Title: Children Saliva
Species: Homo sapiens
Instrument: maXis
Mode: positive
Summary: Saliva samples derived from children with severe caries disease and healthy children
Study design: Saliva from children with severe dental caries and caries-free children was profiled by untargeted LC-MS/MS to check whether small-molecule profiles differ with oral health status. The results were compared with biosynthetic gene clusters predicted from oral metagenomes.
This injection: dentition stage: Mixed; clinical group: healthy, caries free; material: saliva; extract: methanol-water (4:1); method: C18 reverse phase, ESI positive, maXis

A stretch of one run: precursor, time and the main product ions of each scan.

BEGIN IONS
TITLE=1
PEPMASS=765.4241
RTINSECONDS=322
207.097 47
253.142 16
283.150 100
301.165 14
309.148 18
337.103 10
341.037 15
359.198 28
369.761 13
377.214 12
417.131 12
580.992 16
600.981 12
619.773 10
628.994 12
668.841 9
733.404 23
734.386 21
END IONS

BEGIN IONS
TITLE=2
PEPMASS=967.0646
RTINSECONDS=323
157.151 20
177.093 11
236.953 12
298.873 20
317.070 10
319.937 18
354.959 13
531.368 13
579.385 16
616.557 14
637.962 10
690.051 10
813.935 12
820.747 9
881.776 10
894.153 10
922.010 100
923.021 85
END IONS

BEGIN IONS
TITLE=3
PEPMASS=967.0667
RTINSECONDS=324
101.058 10
294.047 8
412.940 7
459.001 9
465.000 7
495.031 7
563.982 9
582.994 7
600.108 12
663.846 6
677.963 7
678.125 8
705.871 8
842.735 8
847.453 7
921.901 7
922.015 100
923.010 12
END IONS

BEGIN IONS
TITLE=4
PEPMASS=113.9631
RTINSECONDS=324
113.020 26
114.043 10
114.091 100
114.303 9
END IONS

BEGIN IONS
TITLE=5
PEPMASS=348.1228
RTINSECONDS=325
79.012 10
138.097 7
169.126 14
175.144 17
189.107 9
201.080 11
204.981 8
209.052 9
211.208 8
241.016 13
272.069 5
279.889 2
283.891 6
284.086 7
302.013 8
306.005 10
346.290 7
348.121 100
END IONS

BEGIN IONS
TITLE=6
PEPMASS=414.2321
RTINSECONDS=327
95.082 6
119.098 8
128.995 7
145.000 7
219.973 7
228.054 5
242.940 8
245.071 8
247.123 8
270.093 6
299.149 8
314.202 7
331.215 8
371.211 6
396.218 9
412.178 7
412.284 7
414.236 100
END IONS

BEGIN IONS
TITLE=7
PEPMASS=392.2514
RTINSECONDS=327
203.109 14
207.096 27
208.101 21
223.143 16
224.136 16
235.063 13
280.160 14
283.155 29
308.195 24
309.151 13
315.194 15
329.175 12
341.421 18
348.898 15
352.190 19
359.200 21
374.242 13
392.255 100
END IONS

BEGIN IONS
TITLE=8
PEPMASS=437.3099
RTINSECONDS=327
286.101 23
308.202 58
319.225 18
351.151 20
374.238 32
375.104 5
390.241 30
392.254 100
393.255 25
393.345 50
394.253 21
395.797 21
404.165 37
413.214 30
419.235 29
END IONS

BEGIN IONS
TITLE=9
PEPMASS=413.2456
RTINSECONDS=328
190.169 16
228.879 11
229.114 21
253.048 6
260.957 19
261.141 20
295.216 17
313.192 21
323.144 15
331.216 13
334.280 21
341.081 4
352.817 16
389.204 10
396.231 21
397.119 17
411.237 16
413.249 100
END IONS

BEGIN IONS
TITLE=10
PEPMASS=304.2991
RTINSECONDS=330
109.099 32
141.130 65
143.994 27
195.097 46
212.240 100
236.104 24
276.913 46
287.052 35
302.308 60
END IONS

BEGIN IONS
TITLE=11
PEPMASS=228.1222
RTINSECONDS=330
83.084 71
105.938 83
186.956 93
204.055 58
204.963 20
209.184 100
213.185 100
END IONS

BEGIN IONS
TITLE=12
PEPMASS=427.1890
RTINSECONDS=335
98.984 46
110.972 14
133.086 12
137.098 17
187.028 12
208.951 100
209.011 17
209.031 15
216.049 12
235.125 8
267.271 16
318.920 64
318.952 25
319.915 10
359.957 9
368.251 7
399.461 10
425.120 11
END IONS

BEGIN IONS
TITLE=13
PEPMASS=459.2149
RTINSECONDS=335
171.120 4
178.046 4
187.014 11
209.037 5
239.159 5
257.102 5
281.130 4
287.032 5
314.202 5
315.168 6
396.369 6
419.072 5
425.508 4
427.192 19
429.203 5
442.383 5
442.474 4
459.214 100
END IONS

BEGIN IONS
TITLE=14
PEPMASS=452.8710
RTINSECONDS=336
98.982 38
112.977 31
207.098 41
210.178 30
251.977 32
285.071 45
295.198 30
305.909 40
307.157 43
320.912 43
322.914 43
324.911 30
334.734 33
341.236 43
409.235 30
425.226 39
434.881 100
450.874 91
END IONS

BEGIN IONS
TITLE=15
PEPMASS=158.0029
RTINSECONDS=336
106.996 87
115.957 40
116.976 29
125.001 13
152.993 29
158.003 100
END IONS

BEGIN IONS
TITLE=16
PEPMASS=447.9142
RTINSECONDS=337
140.150 41
153.049 33
208.949 65
210.948 29
228.128 23
303.155 24
318.916 26
319.928 22
330.007 33
366.861 26
374.789 21
426.309 37
428.152 24
430.386 32
430.890 45
432.879 100
445.171 27
446.252 23
END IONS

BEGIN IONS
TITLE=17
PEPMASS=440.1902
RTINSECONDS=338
102.999 7
104.062 15
123.120 9
125.093 9
135.116 7
163.081 9
167.148 9
195.134 7
222.999 7
247.240 8
312.891 7
341.254 7
364.261 9
368.011 7
382.747 9
388.102 8
395.024 9
440.189 100
END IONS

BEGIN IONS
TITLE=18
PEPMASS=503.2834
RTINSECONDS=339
75.041 16
140.069 16
177.086 32
207.099 89
208.100 16
239.123 17
240.125 16
283.148 100
284.155 34
326.153 19
372.182 19
401.144 19
402.888 21
409.119 18
412.321 23
415.226 17
431.963 20
436.965 16
END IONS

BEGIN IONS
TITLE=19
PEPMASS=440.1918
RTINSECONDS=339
120.997 41
151.144 29
164.115 29
195.139 100
204.049 71
208.995 27
289.181 23
295.092 29
338.111 23
356.053 30
368.122 32
379.200 24
387.146 31
390.094 30
393.160 27
403.047 27
418.900 42
438.415 31
END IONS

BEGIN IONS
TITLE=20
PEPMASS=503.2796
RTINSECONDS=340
80.941 11
123.079 12
177.088 100
207.097 24
208.099 12
253.141 18
263.155 11
269.129 11
283.152 34
287.247 12
316.866 13
327.159 13
379.205 11
416.207 11
456.243 11
464.063 12
469.526 11
501.269 13
END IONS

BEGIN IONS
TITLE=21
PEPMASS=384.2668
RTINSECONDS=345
174.008 17
187.030 18
201.179 13
209.148 18
232.109 23
296.192 27
300.851 23
312.237 6
314.214 14
316.292 16
324.237 20
343.129 12
344.130 20
360.245 33
367.235 19
367.296 15
384.271 100
END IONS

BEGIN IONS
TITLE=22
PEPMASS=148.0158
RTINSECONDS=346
105.033 100
123.964 87
148.018 80
END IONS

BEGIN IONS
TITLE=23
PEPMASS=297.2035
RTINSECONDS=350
95.046 18
95.086 30
106.993 18
178.931 22
183.177 13
188.126 25
199.165 26
235.161 23
239.228 13
241.135 47
250.086 18
256.225 37
257.149 100
257.250 32
275.162 19
277.217 15
281.194 23
293.153 13
END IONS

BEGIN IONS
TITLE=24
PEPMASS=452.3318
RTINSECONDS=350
125.127 34
140.139 48
185.923 18
225.112 26
266.128 15
279.186 18
291.158 11
337.238 10
377.235 5
389.277 19
392.056 22
401.744 17
410.258 17
450.320 14
452.329 100
END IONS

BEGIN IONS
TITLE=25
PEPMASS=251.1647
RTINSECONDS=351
80.948 23
85.067 16
88.045 21
90.977 18
195.102 100
203.882 18
211.965 15
217.202 24
227.953 18
229.965 19
233.188 17
END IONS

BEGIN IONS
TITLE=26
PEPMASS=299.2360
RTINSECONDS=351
101.068 74
123.116 51
153.092 98
163.108 53
181.071 68
181.156 67
185.022 29
221.193 57
237.173 52
256.223 36
256.270 26
257.255 100
257.303 49
263.230 43
275.143 40
283.212 47
297.256 31
END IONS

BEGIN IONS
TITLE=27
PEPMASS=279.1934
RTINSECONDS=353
123.114 18
137.131 100
147.115 61
149.098 61
155.099 44
200.869 8
222.104 32
232.221 41
236.099 46
243.220 40
END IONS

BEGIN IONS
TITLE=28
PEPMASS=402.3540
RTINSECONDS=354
201.992 9
236.178 16
269.086 12
281.160 8
283.264 100
284.261 13
285.268 7
301.250 10
327.211 7
339.900 9
343.150 20
345.896 10
359.176 8
359.263 9
380.224 7
383.257 8
385.226 7
402.358 69
END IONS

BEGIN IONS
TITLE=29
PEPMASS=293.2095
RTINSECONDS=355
119.086 64
148.103 39
168.899 43
235.176 100
249.028 55
251.197 55
252.964 47
256.873 56
257.185 56
275.241 46
END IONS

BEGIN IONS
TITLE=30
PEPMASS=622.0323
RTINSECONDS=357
85.098 7
251.937 6
267.946 6
276.930 6
331.958 8
351.924 8
351.957 6
371.981 6
375.963 8
383.955 5
391.966 6
413.987 8
451.096 6
477.991 5
540.029 10
541.033 6
619.213 12
622.030 100
END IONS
